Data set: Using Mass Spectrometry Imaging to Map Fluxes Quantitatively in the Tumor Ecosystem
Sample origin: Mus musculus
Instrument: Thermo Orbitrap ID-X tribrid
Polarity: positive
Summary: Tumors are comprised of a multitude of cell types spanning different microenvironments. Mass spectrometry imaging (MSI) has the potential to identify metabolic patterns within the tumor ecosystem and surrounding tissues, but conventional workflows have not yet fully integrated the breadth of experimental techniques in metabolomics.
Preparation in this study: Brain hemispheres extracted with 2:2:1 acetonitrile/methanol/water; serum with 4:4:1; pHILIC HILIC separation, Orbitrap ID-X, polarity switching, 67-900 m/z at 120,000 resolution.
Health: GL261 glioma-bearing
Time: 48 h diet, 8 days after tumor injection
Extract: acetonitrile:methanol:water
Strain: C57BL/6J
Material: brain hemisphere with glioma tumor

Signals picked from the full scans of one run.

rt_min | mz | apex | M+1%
14.05 | 161.050 | 4.9e3 | -
14.05 | 139.018 | 4.7e3 | -
14.05 | 116.071 | 4.7e3 | -
14.05 | 113.071 | 4.5e3 | -
14.05 | 125.071 | 4.4e3 | -
14.05 | 126.055 | 4.2e3 | -
14.05 | 111.080 | 2.4e3 | -
14.05 | 636.801 | 2.4e3 | -
14.05 | 392.915 | 2.3e3 | -
14.05 | 500.829 | 2.1e3 | -
14.05 | 166.097 | 2.1e3 | -
14.05 | 218.939 | 2.0e3 | -
14.05 | 242.913 | 2.0e3 | -
14.09 | 299.959 | 6.3e3 | -
14.09 | 144.066 | 4.0e3 | -
14.09 | 74.060 | 3.4e3 | -
14.09 | 105.070 | 2.7e3 | -
14.09 | 252.144 | 2.4e3 | -
14.12 | 616.827 | 4.5e3 | -
14.12 | 132.066 | 3.6e3 | -
14.12 | 102.055 | 3.4e3 | -
14.12 | 143.040 | 2.9e3 | -
14.12 | 148.060 | 2.5e3 | -
14.12 | 75.055 | 2.2e3 | -
14.15 | 121.086 | 8.0e3 | -
14.15 | 202.925 | 7.3e3 | -
14.15 | 152.082 | 4.2e3 | -
14.15 | 96.044 | 4.1e3 | -
14.15 | 163.133 | 4.0e3 | -
14.15 | 123.080 | 3.7e3 | -
14.15 | 374.909 | 3.6e3 | -
14.15 | 377.936 | 2.2e3 | -
14.15 | 253.977 | 2.2e3 | -
14.15 | 277.128 | 2.1e3 | -
14.15 | 658.783 | 2.0e3 | -
14.19 | 83.060 | 5.8e3 | -
14.19 | 120.024 | 4.0e3 | -
14.19 | 123.040 | 2.5e3 | -
14.19 | 100.039 | 2.2e3 | -
14.19 | 147.984 | 2.2e3 | -
14.19 | 124.087 | 2.2e3 | -
14.19 | 460.849 | 2.0e3 | -
14.22 | 89.060 | 5.6e3 | -
14.22 | 116.002 | 4.1e3 | -
14.22 | 86.096 | 3.9e3 | -
14.22 | 118.086 | 2.8e3 | -
14.22 | 105.055 | 2.8e3 | -
14.22 | 146.081 | 2.3e3 | -
14.25 | 84.044 | 5.1e3 | -
14.25 | 95.060 | 4.9e3 | -
14.25 | 281.948 | 3.0e3 | -
14.25 | 235.963 | 2.7e3 | -
14.25 | 100.112 | 2.5e3 | -
14.29 | 191.091 | 6.6e3 | -
14.29 | 139.018 | 5.0e3 | -
14.29 | 213.095 | 3.7e3 | -
14.29 | 418.869 | 2.7e3 | -
14.29 | 396.891 | 2.6e3 | -
14.29 | 259.962 | 2.1e3 | -
14.32 | 270.148 | 9.1e3 | -
14.32 | 190.107 | 7.8e3 | -
14.32 | 158.154 | 6.2e3 | -
14.32 | 88.076 | 5.9e3 | -
14.32 | 80.049 | 5.8e3 | -
14.32 | 103.075 | 5.5e3 | -
14.32 | 102.055 | 4.5e3 | -
14.32 | 147.113 | 4.2e3 | -
14.32 | 90.055 | 3.3e3 | -
14.32 | 105.070 | 3.1e3 | -
14.32 | 365.207 | 2.6e3 | -
14.32 | 186.076 | 2.0e3 | -
14.32 | 70.065 | 2.0e3 | -
14.35 | 83.060 | 5.8e3 | -
14.35 | 116.002 | 4.6e3 | -
14.35 | 96.044 | 4.5e3 | -
14.35 | 199.180 | 4.4e3 | -
14.35 | 118.086 | 2.8e3 | -
14.35 | 136.076 | 2.8e3 | -
14.35 | 84.081 | 2.2e3 | -
14.39 | 98.984 | 3.2e4 | -
14.39 | 235.966 | 2.3e4 | -
14.39 | 552.845 | 1.5e4 | -
14.39 | 552.857 | 1.1e4 | -
14.39 | 114.091 | 7.1e3 | -
14.39 | 220.932 | 5.6e3 | -
14.39 | 772.772 | 4.6e3 | -
14.39 | 134.012 | 3.8e3 | -
14.39 | 137.046 | 3.5e3 | -
14.39 | 109.076 | 3.3e3 | -
14.39 | 115.087 | 3.3e3 | -
14.39 | 792.791 | 2.8e3 | -
14.39 | 188.070 | 2.8e3 | -
14.39 | 337.944 | 2.6e3 | -
14.39 | 166.086 | 2.4e3 | -
14.39 | 146.081 | 2.3e3 | -
14.39 | 141.066 | 2.3e3 | -
14.39 | 322.186 | 2.0e3 | -
14.39 | 151.086 | 2.0e3 | -
14.42 | 138.091 | 1.6e4 | -
14.42 | 121.086 | 8.0e3 | -
14.42 | 277.972 | 7.0e3 | -
14.42 | 157.028 | 6.2e3 | -
14.42 | 139.123 | 5.4e3 | -
14.42 | 128.071 | 5.1e3 | -
14.42 | 99.055 | 4.9e3 | -
14.42 | 126.055 | 4.6e3 | -
14.42 | 130.967 | 4.2e3 | -
14.42 | 199.987 | 3.3e3 | -
14.42 | 110.060 | 3.3e3 | -
14.42 | 151.096 | 3.1e3 | -
14.42 | 155.070 | 3.1e3 | -
14.42 | 100.024 | 2.8e3 | -
14.42 | 750.805 | 2.7e3 | -
14.42 | 118.065 | 2.6e3 | -
14.42 | 93.045 | 2.1e3 | -
14.42 | 375.920 | 2.0e3 | -
14.45 | 376.893 | 2.5e4 | -
14.45 | 173.478 | 8.7e3 | -
14.45 | 123.080 | 4.1e3 | -
14.45 | 143.040 | 4.0e3 | -
14.45 | 152.071 | 3.9e3 | -
14.45 | 127.050 | 2.0e3 | -
14.49 | 574.839 | 1.1e4 | -
14.49 | 393.920 | 8.5e3 | -
14.49 | 95.060 | 5.0e3 | -
14.49 | 114.055 | 3.7e3 | -
14.49 | 170.118 | 3.3e3 | -
14.49 | 130.050 | 3.2e3 | -
14.49 | 728.822 | 3.1e3 | -
14.49 | 198.001 | 2.7e3 | -
14.49 | 125.107 | 2.5e3 | -
14.49 | 69.033 | 2.2e3 | -
14.52 | 193.998 | 4.5e4 | -
14.52 | 550.881 | 2.8e4 | -
14.52 | 528.899 | 2.2e4 | -
14.52 | 161.050 | 6.7e3 | -
14.52 | 72.081 | 5.8e3 | -
14.52 | 163.133 | 5.1e3 | -
14.52 | 144.066 | 4.4e3 | -
14.52 | 173.081 | 3.8e3 | -
14.52 | 130.966 | 3.0e3 | -
14.52 | 168.069 | 2.5e3 | -
14.52 | 107.070 | 2.0e3 | -
14.52 | 152.107 | 2.0e3 | -
14.55 | 83.060 | 5.7e3 | -
14.55 | 141.051 | 4.5e3 | -
14.55 | 137.050 | 4.3e3 | -
14.55 | 172.116 | 4.1e3 | -
14.55 | 113.107 | 3.9e3 | -
14.55 | 74.060 | 3.7e3 | -
14.55 | 151.061 | 3.1e3 | -
14.55 | 110.060 | 3.0e3 | -
14.55 | 317.015 | 2.7e3 | -
14.55 | 138.034 | 2.3e3 | -
14.59 | 203.086 | 9.9e3 | -
14.59 | 114.091 | 7.4e3 | -
14.59 | 116.002 | 5.8e3 | -
14.59 | 120.024 | 5.2e3 | -
14.59 | 111.055 | 4.4e3 | -
14.59 | 152.082 | 3.7e3 | -
14.59 | 130.086 | 3.3e3 | -
14.59 | 435.930 | 3.0e3 | -
14.62 | 98.060 | 2.6e3 | -
14.65 | 104.107 | 3.1e3 | -
14.65 | 164.067 | 2.3e3 | -
14.69 | 352.928 | 1.8e4 | -
14.69 | 277.972 | 7.8e3 | -
14.69 | 114.091 | 6.6e3 | -
14.69 | 190.107 | 5.9e3 | -
14.69 | 220.932 | 5.9e3 | -
14.69 | 80.049 | 5.5e3 | -
14.69 | 99.055 | 4.9e3 | -
14.69 | 141.051 | 4.8e3 | -
14.69 | 134.012 | 3.6e3 | -
14.69 | 151.061 | 3.5e3 | -
14.69 | 109.076 | 3.3e3 | -
14.69 | 173.081 | 3.2e3 | -
14.69 | 123.100 | 3.0e3 | -
14.72 | 143.040 | 4.7e3 | -
14.72 | 103.075 | 4.5e3 | -
14.72 | 113.107 | 4.1e3 | -
14.72 | 147.113 | 3.9e3 | -
14.72 | 144.065 | 3.8e3 | -
14.72 | 188.176 | 3.0e3 | -
14.72 | 146.081 | 2.8e3 | -
14.75 | 213.095 | 3.7e3 | -
14.79 | 98.983 | 8.2e3 | -
14.82 | 120.024 | 5.2e3 | -
14.82 | 280.121 | 5.2e3 | -
14.82 | 132.102 | 5.1e3 | -
14.82 | 141.051 | 4.2e3 | -
14.82 | 118.086 | 2.8e3 | -
14.82 | 105.055 | 2.5e3 | -
14.82 | 204.089 | 2.2e3 | -
14.82 | 180.044 | 2.0e3 | -
14.82 | 125.107 | 2.0e3 | -
14.85 | 128.954 | 6.1e3 | -
14.85 | 139.123 | 3.6e3 | -
14.85 | 100.112 | 2.4e3 | -
14.85 | 120.056 | 2.0e3 | -
14.89 | 112.051 | 5.9e3 | -
14.89 | 113.107 | 4.5e3 | -
14.89 | 123.080 | 4.0e3 | -
14.89 | 130.086 | 2.5e3 | -
14.89 | 111.092 | 2.1e3 | -
14.92 | 89.060 | 5.4e3 | -
14.92 | 111.055 | 4.5e3 | -
14.92 | 96.044 | 4.0e3 | -
14.92 | 151.096 | 2.9e3 | -
14.92 | 127.086 | 2.5e3 | -
14.92 | 138.034 | 2.4e3 | -
14.92 | 148.060 | 2.4e3 | -
14.95 | 74.096 | 2.0e4 | -
14.95 | 190.107 | 5.3e3 | -
14.95 | 98.060 | 2.6e3 | -
14.98 | 98.984 | 2.8e4 | -
14.98 | 139.123 | 4.5e3 | -
14.98 | 116.071 | 4.2e3 | -
14.98 | 103.956 | 4.2e3 | -
14.98 | 132.066 | 3.6e3 | -
15.02 | 120.024 | 5.3e3 | -
15.02 | 116.002 | 4.8e3 | -
15.02 | 147.113 | 4.5e3 | -
15.02 | 151.061 | 4.4e3 | -
15.02 | 130.966 | 4.0e3 | -
15.02 | 95.060 | 4.0e3 | -
15.02 | 173.081 | 4.0e3 | -
15.02 | 97.991 | 3.3e3 | -
15.02 | 792.760 | 2.5e3 | -
15.02 | 206.154 | 2.3e3 | -
15.02 | 84.081 | 2.2e3 | -
15.02 | 69.033 | 2.2e3 | -
15.02 | 127.087 | 2.2e3 | -
15.02 | 139.050 | 2.0e3 | -
15.05 | 88.076 | 5.5e3 | -
15.05 | 123.080 | 4.4e3 | -
15.05 | 152.070 | 2.6e3 | -
15.05 | 75.100 | 2.0e3 | -
15.12 | 161.050 | 8.1e3 | -
15.12 | 131.118 | 7.7e3 | -
15.12 | 157.028 | 6.7e3 | -
15.12 | 191.091 | 6.3e3 | -
15.12 | 151.061 | 3.9e3 | -
15.12 | 91.054 | 3.0e3 | -
15.12 | 118.086 | 2.6e3 | -
15.12 | 98.060 | 2.2e3 | -
15.15 | 193.998 | 4.6e4 | -
15.15 | 98.984 | 3.2e4 | -
15.15 | 100.076 | 9.8e3 | -
15.15 | 704.863 | 7.2e3 | -
15.15 | 114.091 | 6.4e3 | -
15.15 | 750.790 | 5.5e3 | -
15.15 | 103.956 | 5.2e3 | -
15.15 | 141.051 | 5.1e3 | -
15.15 | 173.081 | 4.8e3 | -
15.15 | 116.071 | 4.5e3 | -
15.15 | 96.044 | 4.4e3 | -
15.15 | 143.040 | 4.4e3 | -
15.15 | 134.012 | 4.4e3 | -
15.15 | 137.050 | 3.2e3 | -
15.15 | 170.118 | 3.2e3 | -
15.15 | 105.055 | 3.1e3 | -
15.15 | 110.071 | 3.0e3 | -
15.15 | 75.100 | 2.9e3 | -
15.15 | 116.143 | 2.8e3 | -
15.15 | 154.123 | 2.7e3 | -
15.15 | 278.980 | 2.7e3 | -
15.15 | 331.954 | 2.3e3 | -
15.15 | 232.929 | 2.2e3 | -
15.15 | 75.055 | 1.9e3 | -
15.18 | 121.086 | 8.2e3 | -
15.18 | 125.071 | 5.4e3 | -
15.18 | 145.986 | 4.3e3 | -
15.18 | 125.107 | 2.5e3 | -
15.18 | 152.071 | 2.5e3 | -
15.18 | 151.096 | 2.4e3 | -
15.18 | 118.065 | 2.3e3 | -
15.22 | 122.096 | 5.5e4 | -
15.22 | 158.154 | 5.5e3 | -
15.22 | 199.180 | 4.5e3 | -
15.22 | 103.075 | 4.3e3 | -
15.22 | 110.060 | 3.6e3 | -
15.22 | 97.991 | 3.6e3 | -
15.22 | 130.050 | 3.0e3 | -
15.22 | 193.133 | 2.2e3 | -
15.25 | 112.051 | 7.8e3 | -
15.25 | 84.044 | 7.1e3 | -
15.25 | 116.002 | 6.0e3 | -
15.25 | 195.123 | 5.3e3 | -
15.25 | 414.862 | 4.4e3 | -
15.25 | 126.055 | 3.6e3 | -
15.25 | 86.096 | 3.4e3 | -
15.25 | 130.086 | 2.9e3 | -
15.25 | 114.055 | 2.8e3 | -
15.25 | 612.824 | 2.4e3 | -
15.25 | 500.830 | 2.2e3 | -
15.28 | 173.477 | 7.5e3 | -
15.28 | 139.123 | 4.7e3 | -
15.28 | 115.087 | 2.5e3 | -
15.32 | 277.972 | 5.1e3 | -
15.35 | 161.050 | 7.1e3 | -
15.35 | 134.012 | 5.1e3 | -
15.35 | 113.107 | 5.0e3 | -
15.35 | 95.060 | 4.4e3 | -
15.38 | 190.107 | 6.9e3 | -
15.38 | 157.028 | 6.9e3 | -
15.38 | 80.049 | 5.8e3 | -
15.38 | 83.060 | 5.4e3 | -
15.38 | 130.966 | 5.1e3 | -
15.38 | 126.055 | 3.5e3 | -
15.38 | 97.991 | 3.2e3 | -
15.38 | 170.117 | 3.0e3 | -
15.38 | 137.046 | 2.6e3 | -
15.38 | 104.037 | 2.4e3 | -
15.42 | 114.091 | 7.0e3 | -
15.42 | 112.050 | 6.6e3 | -
15.42 | 113.071 | 5.1e3 | -
15.42 | 103.075 | 4.3e3 | -
15.42 | 91.054 | 3.1e3 | -
15.42 | 173.081 | 3.0e3 | -
15.45 | 146.980 | 3.8e4 | -
15.45 | 122.095 | 1.4e4 | -
15.45 | 105.070 | 2.8e3 | -
15.48 | 212.092 | 5.2e4 | -
15.48 | 74.096 | 3.4e4 | -
15.48 | 198.950 | 2.6e4 | -
15.48 | 95.060 | 5.1e3 | -
15.48 | 236.934 | 4.7e3 | -
15.48 | 144.066 | 4.7e3 | -
15.48 | 110.060 | 3.5e3 | -
15.48 | 400.244 | 2.3e3 | -
15.48 | 175.039 | 2.2e3 | -
15.48 | 139.050 | 2.1e3 | -
15.52 | 114.091 | 9.5e3 | -
15.52 | 99.055 | 5.8e3 | -
15.52 | 102.055 | 5.2e3 | -
15.52 | 127.086 | 2.3e3 | -
15.55 | 146.980 | 5.5e4 | -
15.55 | 352.928 | 1.7e4 | -
15.55 | 132.102 | 4.9e3 | -
15.55 | 78.009 | 2.1e3 | -
15.58 | 116.071 | 5.1e3 | -
15.58 | 141.051 | 4.3e3 | -
15.58 | 322.186 | 2.4e3 | -
15.58 | 566.845 | 2.1e3 | -
15.61 | 81.045 | 9.7e3 | -
15.61 | 88.076 | 6.2e3 | -
15.61 | 123.080 | 4.2e3 | -
15.61 | 105.954 | 4.1e3 | -
15.61 | 125.107 | 3.8e3 | -
15.61 | 111.092 | 3.2e3 | -
15.61 | 792.745 | 2.3e3 | -
15.61 | 93.045 | 2.2e3 | -
15.61 | 257.038 | 2.2e3 | -
15.65 | 79.042 | 1.0e4 | -
15.65 | 131.118 | 9.1e3 | -
15.65 | 91.029 | 8.3e3 | -
15.65 | 83.060 | 6.7e3 | -
15.65 | 188.176 | 6.6e3 | -
15.65 | 134.012 | 3.9e3 | -
15.65 | 75.100 | 3.7e3 | -
15.65 | 152.071 | 3.1e3 | -
15.68 | 270.148 | 8.9e3 | -
15.68 | 72.081 | 6.7e3 | -
15.68 | 139.018 | 5.3e3 | -
15.68 | 132.102 | 5.2e3 | -
15.68 | 126.055 | 4.9e3 | -
15.68 | 159.113 | 4.1e3 | -
15.68 | 588.827 | 2.2e3 | -
15.71 | 112.051 | 1.1e4 | -
15.71 | 173.479 | 5.9e3 | -
15.71 | 105.054 | 3.4e3 | -
15.71 | 105.954 | 3.3e3 | -
15.75 | 121.966 | 4.9e4 | -
15.78 | 206.154 | 5.5e3 | -
15.78 | 103.075 | 5.1e3 | -
15.78 | 115.087 | 4.3e3 | -
15.78 | 210.899 | 1.9e3 | -
15.81 | 103.956 | 9.7e3 | -
15.81 | 139.123 | 8.2e3 | -
15.81 | 95.060 | 6.2e3 | -
15.81 | 99.055 | 5.3e3 | -
15.81 | 100.112 | 4.3e3 | -
15.81 | 97.991 | 3.9e3 | -
15.88 | 74.096 | 3.2e4 | -
15.88 | 146.978 | 1.5e4 | -
15.91 | 122.095 | 1.6e4 | -
